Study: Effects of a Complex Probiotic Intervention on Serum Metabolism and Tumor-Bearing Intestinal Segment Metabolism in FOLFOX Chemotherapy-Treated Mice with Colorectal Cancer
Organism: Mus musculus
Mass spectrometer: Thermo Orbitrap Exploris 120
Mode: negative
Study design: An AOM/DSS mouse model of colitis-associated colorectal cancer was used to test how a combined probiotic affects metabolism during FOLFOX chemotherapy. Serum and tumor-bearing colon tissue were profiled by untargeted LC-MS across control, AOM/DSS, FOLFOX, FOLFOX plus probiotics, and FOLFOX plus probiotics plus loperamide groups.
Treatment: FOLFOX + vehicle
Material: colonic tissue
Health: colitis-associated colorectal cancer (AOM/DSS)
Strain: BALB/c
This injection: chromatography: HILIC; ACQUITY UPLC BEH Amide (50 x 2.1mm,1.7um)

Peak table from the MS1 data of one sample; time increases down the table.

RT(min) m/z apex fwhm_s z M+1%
2.49 318.059 1.4e5 3 - -
2.51 204.029 1.6e6 7 1 12
2.52 283.163 1.2e6 3 - -
2.52 203.045 1.2e6 8 1 9
2.52 293.175 1.1e6 13 1 18
2.52 228.063 9.6e5 5 1 10
2.52 299.137 8.2e5 3 - -
2.52 129.019 6.2e5 49 - -
2.52 187.108 6.1e5 4 - -
2.52 243.098 6.0e5 7 - -
2.52 317.147 5.1e5 3 - -
2.52 359.148 5.0e5 3 - -
2.52 333.121 5.0e5 3 - -
2.52 289.078 4.8e5 5 - -
2.52 401.202 4.7e5 3 - -
2.52 259.012 4.7e5 11 - -
2.52 124.983 4.4e5 5 - -
2.52 519.258 4.3e5 3 - -
2.52 224.067 4.2e5 7 - -
2.52 357.176 4.1e5 3 - -
2.52 305.055 4.1e5 7 1 23
2.52 123.902 3.8e5 62 - -
2.52 195.044 3.5e5 3 - -
2.52 377.155 3.4e5 3 - -
2.52 336.061 3.3e5 4 - -
2.52 155.046 3.3e5 8 - -
2.52 199.072 3.1e5 7 - -
2.52 226.074 3.1e5 3 - -
2.52 227.067 3.0e5 7 - -
2.52 443.114 3.0e5 7 - -
2.52 319.088 2.6e5 7 - -
2.52 206.045 2.6e5 7 - -
2.52 292.129 2.6e5 3 - -
2.52 273.100 2.6e5 6 - -
2.52 302.155 2.5e5 3 - -
2.52 256.093 2.4e5 8 - -
2.52 145.014 2.4e5 13 - -
2.52 393.134 2.4e5 3 - -
2.52 251.073 2.3e5 5 - -
2.52 170.079 2.3e5 3 - -
2.52 357.213 2.2e5 9 - -
2.52 274.095 2.2e5 5 - -
2.52 213.051 2.0e5 6 - -
2.52 321.049 2.0e5 7 - -
2.52 267.025 2.0e5 7 - -
2.52 234.998 2.0e5 5 - -
2.52 368.050 2.0e5 7 - -
2.52 429.061 1.9e5 6 - -
2.52 261.054 1.7e5 5 - -
2.52 85.029 1.6e5 11 - -
2.52 213.124 1.6e5 3 - -
2.52 420.208 1.6e5 3 - -
2.52 429.155 1.6e5 5 - -
2.52 297.242 1.5e5 85 - -
2.52 113.035 1.5e5 6 - -
2.52 302.171 1.5e5 4 - -
2.52 138.987 1.4e5 12 - -
2.52 150.015 1.4e5 13 - -
2.52 425.174 1.4e5 3 - -
2.52 82.954 1.4e5 22 - -
2.52 194.045 1.3e5 6 - -
2.53 226.082 7.7e5 9 - -
2.53 343.171 6.5e5 3 1 21
2.53 131.084 5.3e5 4 - -
2.53 237.972 4.9e5 5 - -
2.53 288.060 4.6e5 3 - -
2.53 318.112 4.6e5 3 1 19
2.53 207.077 4.5e5 4 - -
2.53 301.058 4.4e5 3 - -
2.53 221.092 4.3e5 3 - -
2.53 286.182 3.8e5 3 - -
2.53 266.041 3.5e5 7 - -
2.53 167.020 3.5e5 14 - -
2.53 304.033 3.4e5 3 - -
2.53 215.108 3.3e5 4 - -
2.53 215.064 3.0e5 4 - -
2.53 374.084 2.9e5 4 - -
2.53 373.208 2.7e5 3 - -
2.53 210.016 2.5e5 5 - -
2.53 344.082 2.5e5 4 - -
2.53 381.107 2.5e5 3 - -
2.53 356.156 2.4e5 3 - -
2.53 402.193 2.3e5 3 - -
2.53 158.082 2.1e5 4 - -
2.53 241.038 2.0e5 3 - -
2.53 400.179 1.9e5 3 - -
2.53 87.045 1.9e5 3 - -
2.53 275.117 1.9e5 5 - -
2.53 291.094 1.8e5 5 - -
2.53 379.066 1.7e5 3 - -
2.53 430.224 1.6e5 3 - -
2.53 346.190 1.6e5 3 - -
2.53 291.050 1.6e5 5 - -
2.53 441.151 1.5e5 3 - -
2.53 225.064 1.5e5 3 - -
2.53 361.070 1.5e5 3 - -
2.53 534.167 1.5e5 5 - -
2.53 221.154 1.5e5 13 - -
2.53 236.104 1.3e5 14 - -
2.54 372.105 6.4e5 3 - -
2.54 312.627 4.0e5 3 - -
2.54 190.050 3.0e5 3 - -
2.54 275.072 2.2e5 5 - -
2.54 219.080 2.1e5 3 - -
2.54 294.092 1.6e5 5 - -
2.54 302.054 1.5e5 4 - -
2.55 88.040 1.6e6 5 - -
2.55 303.080 1.6e6 3 1 10
2.55 254.079 9.6e5 4 - -
2.55 321.079 9.1e5 3 - -
2.55 318.027 7.1e5 3 - -
2.55 244.099 6.5e5 3 - -
2.55 319.054 6.2e5 3 - -
2.55 219.100 3.9e5 3 - -
2.55 385.070 3.6e5 3 - -
2.55 364.122 3.3e5 3 - -
2.55 146.082 3.2e5 3 - -
2.55 256.076 2.8e5 4 - -
2.55 370.077 2.7e5 6 - -
2.55 626.262 2.5e5 3 - -
2.55 387.223 1.8e5 7 - -
2.55 363.140 1.7e5 3 - -
2.56 300.105 1.3e6 3 1 13
2.56 594.239 7.2e5 3 1 29
2.56 280.235 7.0e5 117 1 17
2.56 392.118 6.5e5 4 1 18
2.56 410.129 5.8e5 5 - -
2.56 445.198 5.7e5 3 - -
2.56 316.079 5.6e5 3 - -
2.56 398.083 2.4e5 3 - -
2.56 376.091 2.0e5 3 - -
2.56 300.093 2.0e5 3 - -
2.56 412.107 1.4e5 6 - -
2.57 428.176 1.3e6 3 1 18
2.57 282.251 1.0e6 117 1 13
2.57 346.160 5.3e5 4 - -
2.57 285.093 4.4e5 2 - -
2.57 365.118 3.6e5 4 - -
2.57 245.043 3.2e5 7 - -
2.57 481.202 3.0e5 4 - -
2.57 406.151 1.7e5 3 - -
2.57 329.248 1.6e5 47 - -
2.58 176.092 1.6e6 3 - -
2.58 217.119 1.5e6 8 1 23
2.58 253.216 8.3e5 70 - -
2.58 398.165 5.7e5 3 - -
2.58 308.109 2.5e5 4 - -
2.58 324.092 2.3e5 4 - -
2.58 278.113 2.2e5 3 - -
2.58 410.146 2.1e5 2 - -
2.58 408.130 1.7e5 3 - -
2.58 102.056 1.7e5 4 - -
2.58 409.144 1.6e5 3 - -
2.58 247.165 1.5e5 3 - -
2.59 374.144 5.0e5 5 1 18
2.59 427.171 3.2e5 4 - -
2.59 338.087 2.2e5 4 - -
2.60 155.020 1.3e6 4 - -
2.60 327.191 7.2e5 3 - -
2.60 330.166 4.2e5 4 - -
2.60 102.027 3.0e5 25 - -
2.60 296.226 2.2e5 3 - -
2.60 235.075 2.0e5 3 - -
2.60 342.118 1.6e5 4 - -
2.60 366.201 1.4e5 3 - -
2.60 163.024 1.3e5 11 - -
2.62 296.181 1.3e6 3 - -
2.62 189.066 9.6e5 4 1 10
2.62 340.160 8.7e5 3 - -
2.62 244.082 8.1e5 5 1 11
2.62 262.092 6.6e5 5 1 9
2.62 208.118 6.5e5 4 - -
2.62 225.108 6.4e5 5 - -
2.62 398.264 5.3e5 3 - -
2.62 393.186 4.3e5 3 - -
2.62 227.139 4.0e5 4 - -
2.62 190.035 3.9e5 5 - -
2.62 304.104 3.5e5 3 - -
2.62 177.040 3.4e5 11 - -
2.62 260.077 3.3e5 7 - -
2.62 308.134 3.0e5 3 - -
2.62 188.082 2.9e5 3 - -
2.62 322.113 2.6e5 4 - -
2.62 321.129 2.2e5 3 - -
2.62 226.074 2.2e5 3 - -
2.62 548.374 2.0e5 3 - -
2.62 231.098 1.9e5 5 - -
2.62 221.066 1.7e5 17 - -
2.62 198.089 1.4e5 6 - -
2.62 83.013 1.4e5 13 - -
2.62 146.045 1.3e5 7 - -
2.62 258.145 1.3e5 4 - -
2.63 278.087 1.0e6 5 1 11
2.63 154.036 9.6e5 12 - -
2.63 283.163 6.4e5 3 - -
2.63 99.008 5.0e5 38 - -
2.63 149.045 4.1e5 7 - -
2.63 299.136 4.0e5 3 - -
2.63 215.064 2.9e5 4 - -
2.63 323.117 2.9e5 3 - -
2.63 468.169 2.9e5 3 - -
2.63 343.171 2.6e5 5 - -
2.63 359.148 2.5e5 3 - -
2.63 202.071 2.2e5 17 - -
2.63 275.033 2.2e5 15 - -
2.63 191.055 2.1e5 5 - -
2.63 96.020 2.0e5 7 - -
2.63 213.093 2.0e5 4 - -
2.63 183.028 1.9e5 6 - -
2.64 288.075 1.3e6 5 - -
2.64 144.030 1.3e6 19 - -
2.64 272.098 1.3e6 5 - -
2.64 116.035 1.2e6 4 - -
2.64 139.026 1.1e6 5 - -
2.64 103.003 9.6e5 12 - -
2.64 367.104 9.3e5 6 1 16
2.64 126.019 8.9e5 19 1 7
2.64 444.245 4.1e5 3 - -
2.64 348.126 3.5e5 5 - -
2.64 138.042 3.3e5 6 - -
2.64 185.056 3.2e5 11 - -
2.64 74.024 3.2e5 17 - -
2.64 236.077 2.6e5 5 - -
2.64 102.019 2.3e5 47 - -
2.64 366.107 2.3e5 5 - -
2.64 264.034 2.0e5 6 - -
2.64 396.118 1.9e5 5 - -
2.64 82.029 1.4e5 18 - -
2.65 397.114 8.4e5 4 1 16
2.65 228.083 6.7e5 8 - -
2.65 272.124 5.1e5 3 - -
2.65 313.039 2.1e5 5 - -
2.65 365.088 1.7e5 5 - -
2.65 335.120 1.3e5 3 - -
2.66 354.102 3.5e5 5 1 14
2.66 142.050 3.3e5 4 - -
2.66 226.057 2.5e5 3 - -
2.66 267.009 2.4e5 9 - -
2.66 370.077 2.3e5 5 - -
2.66 297.093 1.7e5 5 - -
2.67 256.058 4.0e5 5 - -
2.67 156.052 1.6e5 7 - -
2.67 397.181 1.6e5 2 - -
2.68 219.977 9.3e5 8 - -
2.68 187.108 7.8e5 3 - -
2.68 365.031 1.6e5 3 - -
2.68 236.991 1.4e5 8 - -
2.68 314.979 1.3e5 8 - -
2.70 299.072 9.5e5 5 1 8
2.70 130.051 4.3e5 4 - -
2.70 155.001 4.3e5 36 - -
2.70 487.235 3.1e5 4 1 27
2.70 223.019 1.9e5 9 - -
2.70 301.980 1.7e5 7 - -
2.70 399.130 1.3e5 3 - -
2.70 187.072 1.3e5 4 - -
2.71 237.087 9.6e5 3 - -
2.71 181.071 9.2e5 5 1 6
2.71 244.043 7.1e5 6 - -
2.71 245.042 4.5e5 7 - -
2.71 358.116 3.8e5 3 - -
2.71 311.163 2.0e5 3 - -
2.71 369.133 1.8e5 2 - -
2.71 247.039 1.6e5 7 - -
2.71 219.048 1.4e5 7 - -
2.71 229.007 1.3e5 7 - -
2.72 236.004 1.1e6 7 1 8
2.72 233.021 8.7e5 4 - -
2.72 246.020 6.3e5 3 - -
2.72 379.084 5.2e5 3 1 23
2.72 226.996 5.1e5 7 - -
2.72 319.076 4.6e5 3 - -
2.72 253.030 4.1e5 8 - -
2.72 369.120 3.8e5 5 - -
2.72 395.062 3.6e5 3 - -
2.72 293.029 3.5e5 4 1 21
2.72 309.006 3.3e5 4 - -
2.72 314.064 3.0e5 7 - -
2.72 477.063 2.9e5 3 - -
2.72 335.049 2.4e5 3 - -
2.72 461.087 2.3e5 3 - -
2.72 248.994 2.1e5 3 - -
2.72 312.049 2.0e5 4 - -
2.72 404.008 2.0e5 4 - -
2.72 330.121 1.9e5 3 - -
2.72 443.114 1.9e5 5 - -
2.72 228.993 1.8e5 6 - -
2.72 261.108 1.7e5 3 - -
2.72 284.061 1.5e5 5 - -
2.72 217.047 1.5e5 5 - -
2.72 241.046 1.5e5 64 - -
2.72 298.069 1.5e5 8 - -
2.72 188.035 1.4e5 4 - -
2.72 340.070 1.3e5 3 - -
2.72 212.067 1.3e5 15 - -
2.73 161.045 8.2e5 6 1 7
2.73 388.034 6.3e5 5 1 13
2.73 360.070 5.8e5 3 1 14
2.73 372.057 5.6e5 5 1 22
2.73 366.107 5.6e5 5 - -
2.73 143.034 4.5e5 5 - -
2.73 259.012 3.7e5 5 - -
2.73 88.004 2.4e5 21 - -
2.73 391.008 1.9e5 4 - -
2.73 267.082 1.4e5 4 - -
2.73 259.092 1.3e5 14 - -
2.73 82.954 1.3e5 7 - -
2.74 239.076 8.6e5 5 1 11
2.74 113.024 8.0e5 5 - -
2.74 71.014 7.8e5 5 - -
2.74 211.001 4.7e5 3 - -
2.74 258.145 3.2e5 4 - -
2.74 357.107 2.3e5 3 - -
2.74 470.036 2.1e5 4 1 21
2.74 192.033 1.7e5 7 - -
2.74 116.928 1.7e5 8 - -
2.74 308.055 1.7e5 9 - -
2.74 448.043 1.5e5 4 1 28
2.74 375.031 1.3e5 4 - -
2.75 299.005 6.4e5 8 - -
2.75 244.066 5.8e5 6 - -
2.75 283.028 5.6e5 9 - -
2.75 203.999 3.5e5 7 - -
2.75 309.111 3.2e5 3 - -
2.75 142.020 3.2e5 16 1 18
2.75 162.939 2.9e5 7 - -
2.75 302.135 2.6e5 3 - -
2.75 365.130 2.4e5 3 - -
2.75 174.992 2.3e5 9 - -
2.75 381.007 2.2e5 3 - -
2.75 235.973 2.1e5 16 - -
2.75 222.951 2.0e5 7 - -
2.75 234.975 1.9e5 15 - -
2.75 173.092 1.9e5 3 - -
2.75 374.991 1.8e5 7 - -
2.75 220.995 1.6e5 11 - -
2.75 286.002 1.3e5 7 - -
2.75 396.981 1.3e5 7 - -
2.76 302.072 1.2e6 6 1 8
2.76 359.013 3.9e5 7 1 20
2.76 167.020 3.6e5 7 - -
2.76 343.036 1.5e5 7 1 35
2.77 343.161 5.7e5 3 - -
2.77 406.156 4.5e5 3 - -
2.77 203.103 4.1e5 3 - -
2.77 93.045 3.4e5 3 - -
2.77 209.948 2.7e5 2 - -
2.77 410.155 2.3e5 3 - -
2.77 285.082 1.7e5 3 - -
2.77 213.124 1.6e5 3 - -
2.78 403.101 9.6e5 7 1 15
2.78 373.171 2.9e5 3 - -
2.78 387.106 2.5e5 5 - -
2.78 334.080 2.0e5 3 - -
2.78 333.007 1.7e5 2 - -
2.78 235.082 1.3e5 5 - -
2.80 1198.615 4.0e5 3 - -
2.80 316.033 3.8e5 7 - -
2.80 306.085 3.4e5 3 - -
2.80 219.031 2.4e5 3 - -
2.80 893.068 2.4e5 4 1 88
2.80 433.068 2.3e5 6 - -
2.80 351.096 2.2e5 4 - -
2.80 298.023 1.8e5 5 - -
2.80 367.091 1.5e5 3 - -
2.80 1155.082 1.5e5 4 - -
2.80 206.030 1.4e5 11 - -
2.80 199.072 1.4e5 3 - -
2.80 1081.091 1.3e5 3 2 189
2.81 874.593 1.5e6 3 1 81
2.81 937.100 1.3e6 3 2 173
2.81 1062.114 1.2e6 3 2 177
2.81 79.957 1.1e6 4 - -
2.81 999.607 1.0e6 3 1 77
2.81 1186.627 1.0e6 3 2 75
2.81 1124.621 9.6e5 3 1 94
2.81 125.006 8.7e5 4 - -
2.81 374.035 6.1e5 4 - -
2.81 338.011 4.6e5 4 - -
2.81 125.004 4.5e5 4 - -
2.81 885.082 4.0e5 4 1 86
2.81 83.231 3.0e5 3 - -
2.81 97.122 2.9e5 3 - -
2.81 1189.624 2.1e5 3 - -
2.81 503.041 1.8e5 4 - -
2.81 1143.598 1.6e5 3 2 181
2.81 1018.582 1.4e5 3 2 158
2.81 1082.587 1.3e5 3 - -
2.82 1135.110 4.1e5 4 2 71
2.82 1010.096 3.9e5 4 2 67
2.82 1072.603 3.6e5 4 2 74
2.82 628.057 2.2e5 4 - -
2.82 158.045 1.9e5 20 - -
2.82 1198.117 1.7e5 3 1 108
2.82 211.039 1.7e5 5 - -
2.82 560.064 1.5e5 3 - -
2.82 1030.614 1.3e5 3 - -
2.82 1137.606 1.3e5 3 - -
2.83 947.589 4.1e5 4 2 61
2.83 1197.617 2.9e5 3 - -
